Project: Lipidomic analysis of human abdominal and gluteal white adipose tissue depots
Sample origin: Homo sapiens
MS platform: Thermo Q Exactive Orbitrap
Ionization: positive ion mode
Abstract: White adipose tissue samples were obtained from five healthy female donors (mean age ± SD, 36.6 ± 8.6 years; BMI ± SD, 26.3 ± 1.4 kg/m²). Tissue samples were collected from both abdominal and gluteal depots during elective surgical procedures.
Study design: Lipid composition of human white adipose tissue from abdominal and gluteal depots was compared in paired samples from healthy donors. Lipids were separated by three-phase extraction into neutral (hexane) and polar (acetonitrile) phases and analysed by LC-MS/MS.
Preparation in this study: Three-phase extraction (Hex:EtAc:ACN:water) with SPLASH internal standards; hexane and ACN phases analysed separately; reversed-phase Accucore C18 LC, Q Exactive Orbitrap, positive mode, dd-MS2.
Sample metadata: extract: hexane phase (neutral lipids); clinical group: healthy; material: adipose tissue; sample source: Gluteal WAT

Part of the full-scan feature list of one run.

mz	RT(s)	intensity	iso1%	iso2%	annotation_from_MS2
977.779	1353	4.0e6	64	32
925.762	1355	4.6e6	59	28	C57H106KO6+
904.663	1355	1.5e6	-	-
904.835	1358	2.4e9	63	20	TG 54:2, C57H106O6 [M+NH4]+
909.788	1358	5.4e7	65	21	C57H106O6 [M+Na]+
603.536	1358	7.0e6	40	-	C39H71O4+
887.808	1358	3.2e6	-	-	C57H106O6 [M+H]+
904.928	1361	1.3e7	55	-
605.552	1361	1.1e7	42	10	C39H74O5 [M+H-H2O]+
904.910	1361	1.1e7	63	-
904.956	1361	6.1e6	45	-
860.810	1363	1.3e7	56	-
878.890	1369	6.9e6	60	-
878.820	1371	1.6e9	61	20	TG 52:1, C55H104O6 [M+NH4]+
577.520	1371	7.5e6	43	-	C37H69O4+
579.536	1371	5.5e6	39	-
879.659	1371	1.4e6	-	-
883.774	1374	4.9e7	59	19	C55H104O6 [M+Na]+
878.749	1374	7.5e6	75	24
951.759	1374	4.0e6	67	24
899.746	1374	3.8e6	61	22	C55H104KO6+
834.792	1376	9.8e6	61	-	C53H100O5 [M+NH4]+
970.882	1376	1.6e6	69	-	C62H116NO6+
916.832	1379	8.0e6	57	-	TG 55:3, C58H106O6 [M+NH4]+
912.838	1379	2.3e6	64	-
944.864	1382	9.4e6	-	-	TG 57:3, C60H110O6 [M+NH4]+
862.824	1384	2.6e7	61	18
867.780	1384	2.2e6	62	19
852.804	1387	4.0e8	59	18
983.884	1387	2.2e6	-	-
918.849	1390	1.3e8	66	23	TG 55:2, C58H108O6 [M+NH4]+
857.758	1390	2.8e7	58	18
890.817	1390	1.9e7	68	-	TG 53:2, C56H104O6 [M+NH4]+
923.805	1390	8.2e6	61	21
888.839	1390	5.8e6	55	-	C57H110NO5+
551.505	1390	3.6e6	32	-
873.732	1390	2.7e6	51	26
852.719	1390	2.6e6	60	18
945.869	1392	6.3e6	-	-
808.777	1392	2.9e6	54	-
